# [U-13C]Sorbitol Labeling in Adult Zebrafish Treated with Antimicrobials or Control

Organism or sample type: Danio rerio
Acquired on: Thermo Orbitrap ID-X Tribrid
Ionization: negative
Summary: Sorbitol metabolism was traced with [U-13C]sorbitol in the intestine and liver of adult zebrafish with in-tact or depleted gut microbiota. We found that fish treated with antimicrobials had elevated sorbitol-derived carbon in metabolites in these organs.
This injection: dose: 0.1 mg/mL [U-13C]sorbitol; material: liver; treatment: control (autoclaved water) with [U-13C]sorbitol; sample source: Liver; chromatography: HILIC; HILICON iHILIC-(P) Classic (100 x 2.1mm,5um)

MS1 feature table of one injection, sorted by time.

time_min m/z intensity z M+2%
10.90 99.009 4.9e3 - -
10.90 99.020 2.8e3 - -
10.91 121.031 4.5e3 - -
10.91 201.027 3.4e3 - -
10.91 246.981 3.4e3 - -
10.91 119.947 2.8e3 - -
10.92 101.025 6.2e3 - -
10.92 75.009 5.5e3 - -
10.92 181.009 4.6e3 - -
10.92 204.970 3.3e3 - -
10.94 73.030 1.0e5 - -
10.94 99.006 2.3e4 - -
10.95 87.045 3.3e3 - -
10.95 116.928 3.1e3 - -
10.96 222.014 4.3e3 - -
10.97 94.981 4.8e4 - -
10.98 229.012 1.2e4 1 -
10.98 222.016 3.0e3 - -
11.00 131.035 3.3e4 - -
11.00 243.011 4.7e3 - -
11.00 113.000 3.9e3 - -
11.02 89.025 1.1e5 - -
11.02 665.215 3.4e3 - -
11.03 168.990 1.1e4 - -
11.03 112.052 6.6e3 - -
11.03 174.041 6.1e3 - -
11.03 88.004 2.8e3 - -
11.04 88.041 3.2e3 - -
11.04 300.049 2.8e3 - -
11.05 101.025 6.7e3 - -
11.05 168.992 2.8e3 - -
11.06 120.039 5.5e3 - -
11.06 83.026 4.4e3 - -
11.07 98.974 7.8e3 - -
11.07 122.907 5.2e3 - -
11.08 96.968 3.9e4 - -
11.08 347.052 6.1e3 - -
11.08 89.026 4.3e3 - -
11.08 174.959 3.2e3 - -
11.08 122.908 3.0e3 - -
11.09 178.973 6.8e4 - -
11.09 140.918 1.6e4 - -
11.09 272.936 3.3e3 - -
11.10 173.424 3.0e3 - -
11.11 142.022 7.3e3 - -
11.11 412.883 4.4e3 - -
11.12 176.937 1.0e5 - -
11.12 292.924 4.3e4 - -
11.12 445.018 3.4e4 1 -
11.12 174.947 1.2e4 - -
11.12 216.928 9.4e3 - -
11.12 156.992 7.7e3 - -
11.12 390.901 5.4e3 - -
11.12 542.995 4.6e3 - -
11.13 272.934 4.0e3 - -
11.13 198.918 3.6e3 - -
11.14 216.930 5.6e3 - -
11.14 130.088 4.0e3 - -
11.15 314.906 6.1e3 - -
11.15 349.045 5.1e3 1 -
11.15 467.000 3.2e3 - -
11.15 147.948 2.8e3 - -
11.17 369.022 7.8e3 - -
11.17 174.949 6.0e3 - -
11.18 255.235 8.0e3 - -
11.20 141.014 7.9e3 - -
11.21 336.888 3.6e3 - -
11.22 125.900 2.8e4 1 -
11.23 347.057 2.9e3 - -
11.25 141.021 1.3e4 - -
11.25 182.013 4.7e3 - -
11.25 159.965 4.6e3 - -
11.25 115.041 2.9e3 - -
11.26 156.947 3.4e3 - -
11.27 125.900 3.5e4 - -
11.27 298.931 3.9e3 - -
11.28 120.038 1.3e4 - -
11.28 356.104 8.3e3 - -
11.28 101.061 2.9e3 - -
11.29 141.020 2.0e4 - -
11.29 333.059 4.3e3 - -
11.30 89.025 1.1e5 1 -
11.30 161.045 5.4e3 - -
11.30 260.975 4.6e3 - -
11.31 134.047 8.8e3 - -
11.31 132.869 3.0e3 - -
11.32 73.030 3.2e4 - -
11.32 99.020 2.8e3 - -
11.33 194.948 3.3e3 - -
11.34 113.000 3.3e3 - -
11.35 122.907 2.9e3 - -
11.36 141.020 2.1e4 - -
11.36 157.087 3.0e3 - -
11.36 124.041 3.0e3 - -
11.38 101.061 4.1e3 - -
11.38 725.236 2.8e3 - -
11.41 110.025 2.8e3 - -
11.43 151.043 4.2e3 - -
11.43 282.957 3.9e3 - -
11.44 141.020 2.3e4 - -
11.44 75.009 8.1e3 - -
11.45 229.012 3.7e4 - -
11.50 114.936 3.0e4 - -
11.50 82.041 6.3e3 - -
11.51 156.991 2.5e4 - -
11.51 121.039 3.3e3 - -
11.52 115.040 5.0e3 - -
11.52 111.020 2.9e3 - -
11.52 260.977 2.8e3 - -
11.52 88.004 2.8e3 - -
11.53 558.065 1.5e4 1 4
11.53 121.031 5.3e3 - -
11.53 141.012 5.3e3 - -
11.54 217.003 3.3e4 1 -
11.56 123.902 1.1e5 - -
11.57 125.900 4.1e4 - -
11.57 132.868 7.7e3 - -
11.57 82.041 3.0e3 - -
11.58 116.934 1.0e4 - -
11.58 128.035 7.6e3 - -
11.59 322.044 7.2e3 - -
11.59 173.424 3.0e3 - -
11.60 147.030 4.8e4 1 -
11.60 116.929 3.2e3 - -
11.61 221.060 1.3e4 - -
11.61 134.866 4.2e3 - -
11.62 149.944 5.2e3 - -
11.62 121.032 3.6e3 - -
11.62 134.865 3.5e3 - -
11.62 177.040 3.5e3 - -
11.63 232.010 1.2e4 - -
11.63 192.018 9.8e3 - -
11.63 314.013 3.3e3 - -
11.63 180.031 3.0e3 - -
11.64 211.031 3.6e3 - -
11.64 174.986 2.8e3 - -
11.65 141.020 2.1e4 - -
11.65 119.037 1.3e4 - -
11.65 179.046 3.7e3 - -
11.66 94.981 5.2e4 - -
11.66 114.936 3.1e4 - -
11.66 76.970 4.0e3 - -
11.67 123.902 1.1e5 - -
11.67 75.009 1.0e4 - -
11.67 87.009 4.5e3 - -
11.67 111.020 3.2e3 - -
11.68 89.025 1.1e5 - -
11.71 125.900 4.6e4 1 -
11.71 445.053 8.3e3 1 -
11.71 88.004 5.6e3 - -
11.72 246.981 3.4e3 - -
11.72 196.940 3.3e3 - -
11.73 606.075 1.7e4 1 -
11.73 302.533 5.1e3 2 -
11.73 178.974 3.1e3 - -
11.73 628.056 2.8e3 - -
11.74 120.038 2.2e4 1 -
11.75 125.900 3.7e4 - -
11.75 121.031 4.7e3 - -
11.77 201.027 3.2e3 - -
11.77 103.956 3.1e3 - -
11.78 68.996 4.7e4 - -
11.78 99.006 3.3e4 - -
11.78 115.040 7.2e3 - -
11.79 116.928 3.9e3 - -
11.80 75.009 3.8e3 - -
11.81 85.029 4.9e3 - -
11.81 111.020 3.6e3 - -
11.83 119.032 3.9e3 - -
11.83 156.998 2.8e3 - -
11.84 101.024 3.7e4 1 -
11.84 101.061 5.0e3 - -
11.84 341.026 4.6e3 - -
11.84 121.031 4.5e3 - -
11.85 78.959 5.6e4 - -
11.85 102.056 3.3e3 - -
11.86 68.996 4.4e4 - -
11.86 129.019 6.0e3 - -
11.86 134.894 5.2e3 - -
11.86 115.041 4.5e3 - -
11.86 256.236 3.6e3 - -
11.87 125.900 4.1e4 - -
11.87 427.026 1.0e4 - -
11.87 143.021 8.4e3 - -
11.88 156.991 2.3e4 - -
11.88 174.960 3.1e3 - -
11.88 100.004 2.9e3 - -
11.90 103.040 2.9e4 - -
11.90 428.027 2.8e3 - -
11.91 448.004 6.3e3 1 -
11.92 202.079 6.9e3 - -
11.92 143.071 3.3e3 - -
11.95 278.941 3.8e3 - -
11.95 82.041 3.7e3 - -
11.95 173.424 2.8e3 - -
11.96 156.946 1.6e4 - -
11.96 143.035 6.3e3 - -
11.97 156.998 3.0e3 - -
11.98 112.052 9.6e3 - -
11.98 121.029 6.8e3 - -
11.98 121.031 4.9e3 - -
12.00 204.970 4.9e3 - -
12.01 119.037 1.0e4 - -
12.03 173.424 2.8e3 - -
12.04 75.009 5.8e3 - -
12.05 156.946 9.8e3 - -
12.05 157.014 3.0e3 - -
12.06 96.970 1.0e5 - -
12.06 125.900 3.4e4 - -
12.06 283.266 4.7e3 - -
12.08 141.013 6.1e3 - -
12.10 116.935 4.7e3 - -
12.10 121.031 2.8e3 - -
12.13 157.125 4.8e3 - -
12.13 163.026 3.6e3 - -
12.14 116.072 4.5e3 - -
12.15 217.992 5.1e3 - -
12.15 120.039 4.5e3 - -
12.15 127.898 4.1e3 - -
12.15 72.993 3.0e3 - -
12.16 96.970 5.2e4 - -
12.16 116.007 4.7e3 - -
12.16 99.008 3.7e3 - -
12.17 71.014 1.8e4 - -
12.18 87.009 3.7e3 - -
12.19 117.020 4.3e3 - -
12.19 248.975 3.5e3 - -
12.20 371.036 3.4e3 - -
12.23 174.960 3.0e3 - -
12.23 174.960 3.0e3 - -
12.24 78.959 2.1e4 - -
12.25 89.025 1.1e5 - -
12.25 120.038 1.3e4 - -
12.25 384.033 3.7e3 - -
12.25 121.032 3.5e3 - -
12.26 82.041 2.9e3 - -
12.28 78.959 2.5e4 - -
12.29 362.051 5.8e4 1 2
12.29 223.021 4.4e3 - -
12.29 116.972 3.2e3 - -
12.30 87.009 1.1e4 - -
12.32 121.031 4.4e3 - -
12.33 125.900 3.6e4 - -
12.34 117.019 1.4e4 - -
12.35 96.970 8.6e4 - -
12.36 89.025 1.1e5 1 -
12.36 142.996 4.2e3 - -
12.38 125.900 3.2e4 1 -
12.38 165.019 1.1e4 - -
12.38 151.043 3.5e3 - -
12.39 246.981 5.2e3 - -
12.40 73.030 3.0e4 - -
12.41 116.935 3.8e3 - -
12.44 125.900 3.7e4 - -
12.44 143.991 1.1e4 - -
12.44 121.029 6.2e3 - -
12.45 120.038 2.0e4 - -
12.46 76.970 3.5e3 - -
12.47 181.010 6.5e3 - -
12.47 204.970 6.4e3 - -
12.47 201.027 3.3e3 - -
12.48 286.974 4.2e3 - -
12.50 123.902 1.0e5 - -
12.52 125.900 3.6e4 - -
12.52 223.020 1.0e4 - -
12.52 132.868 7.5e3 - -
12.52 121.031 6.0e3 - -
12.52 174.992 5.0e3 - -
12.52 128.010 3.8e3 - -
12.53 270.942 3.2e3 - -
12.54 142.020 6.7e4 1 -
12.54 207.014 3.0e3 - -
12.55 114.936 3.0e4 - -
12.55 288.083 4.9e3 - -
12.55 145.050 4.1e3 - -
12.55 156.998 3.2e3 - -
12.55 126.031 3.1e3 - -
12.57 135.030 7.1e3 - -
12.58 120.038 2.3e4 - -
12.58 243.009 9.0e3 - -
12.59 147.030 3.3e3 - -
12.60 152.986 4.3e3 - -
12.62 125.900 3.2e4 - -
12.62 114.936 2.0e4 - -
12.62 88.041 4.4e3 - -
12.64 141.020 2.9e4 - -
12.64 259.029 7.7e3 - -
12.64 259.031 5.9e3 - -
12.64 174.960 4.2e3 - -
12.64 281.004 3.6e3 - -
12.64 135.045 3.4e3 - -
12.65 96.970 9.0e4 - -
12.65 78.959 2.7e4 - -
12.65 341.025 1.6e4 1 -
12.65 119.037 1.3e4 - -
12.65 111.020 3.4e3 - -
12.65 87.003 3.0e3 - -
12.66 89.025 1.1e5 - -
12.66 423.029 3.1e3 - -
12.66 199.001 3.1e3 - -
12.67 121.031 4.8e3 - -
12.67 82.041 3.7e3 - -
12.68 565.048 7.2e4 1 5
12.68 425.081 1.2e4 1 13
12.68 141.014 7.6e3 - -
12.69 125.900 3.5e4 - -
12.69 114.936 2.7e4 - -
12.72 587.030 6.0e3 - -
12.72 116.035 3.3e3 - -
12.72 88.004 2.9e3 - -
12.74 131.035 6.7e3 - -
12.74 127.001 3.7e3 - -
12.75 114.936 3.0e4 - -
12.75 75.009 1.1e4 - -
12.76 202.079 6.8e3 - -
12.76 121.031 5.9e3 - -
12.76 151.043 4.2e3 - -
12.76 201.027 3.1e3 - -
12.77 125.900 3.6e4 1 -
12.77 103.040 2.8e4 1 -
12.77 112.052 1.3e4 - -
12.77 146.024 4.5e3 - -
12.78 68.996 3.4e4 - -
12.79 116.928 4.8e3 - -
12.79 156.001 3.5e3 - -
12.80 109.041 3.1e3 - -
12.80 141.012 3.0e3 - -
12.82 89.025 1.1e5 - -
12.82 141.019 2.1e4 - -
12.83 130.087 2.3e4 - -
12.83 293.176 1.2e4 - -
12.84 78.959 1.6e4 - -
12.84 196.940 4.8e3 - -
12.85 162.982 5.2e4 - -
12.85 248.975 4.1e3 - -
12.85 116.972 3.2e3 - -
12.86 73.029 3.2e4 - -
12.86 141.020 2.6e4 1 -
12.86 129.056 6.2e3 - -
12.88 99.006 4.7e4 1 -
12.88 201.027 3.5e3 - -
12.89 88.040 7.2e3 - -
12.89 181.009 6.8e3 - -
12.89 124.040 4.4e3 - -
12.89 173.424 3.0e3 - -
12.89 141.012 2.9e3 - -
12.91 119.037 1.5e4 - -
12.91 204.970 6.8e3 - -
12.91 111.020 5.2e3 - -
12.92 68.996 5.1e4 - -
12.92 83.025 2.7e4 1 -
12.92 113.989 3.6e3 - -
12.94 147.030 2.8e3 - -
12.96 278.941 6.5e3 - -
12.96 143.035 5.9e3 - -
12.96 121.039 3.7e3 - -
12.97 123.902 9.9e4 - -
12.97 68.996 4.4e4 - -
12.97 125.900 2.6e4 - -
12.97 78.959 1.6e4 - -
12.97 121.031 5.7e3 - -
12.97 171.102 3.9e3 - -
12.97 101.061 2.9e3 - -
12.99 114.936 3.4e4 - -
12.99 116.072 1.2e4 - -
13.00 143.991 1.1e4 - -
13.00 300.923 2.8e3 - -
13.01 125.900 4.4e4 - -
13.01 156.946 2.3e4 - -
13.01 121.031 4.5e3 - -
13.01 174.985 3.0e3 - -
13.02 196.938 1.2e4 - -
13.02 270.942 3.8e3 - -
13.02 179.046 3.6e3 - -
13.02 127.001 3.4e3 - -
13.02 76.970 2.9e3 - -
13.04 402.995 9.9e3 1 -
13.04 141.013 6.4e3 - -
13.04 115.040 6.3e3 - -
13.04 174.961 3.5e3 - -
13.06 94.981 5.0e4 - -
13.06 88.041 4.2e3 - -
13.06 106.041 3.4e3 - -
13.07 147.946 1.3e4 - -
13.07 143.071 3.9e3 - -
13.07 102.056 2.8e3 - -
13.08 116.934 1.0e4 - -
13.08 286.973 3.9e3 - -
13.08 352.946 3.1e3 - -
13.09 127.015 8.3e3 - -
13.09 141.013 5.6e3 - -
13.10 141.021 1.4e4 1 -
13.10 78.959 1.4e4 - -
13.10 157.087 2.9e3 - -
13.11 118.993 1.5e4 - -
13.11 119.037 1.4e4 - -
13.12 123.902 1.1e5 1 35
13.12 94.981 5.9e4 - -
13.12 114.936 3.1e4 - -
13.12 141.019 2.4e4 - -
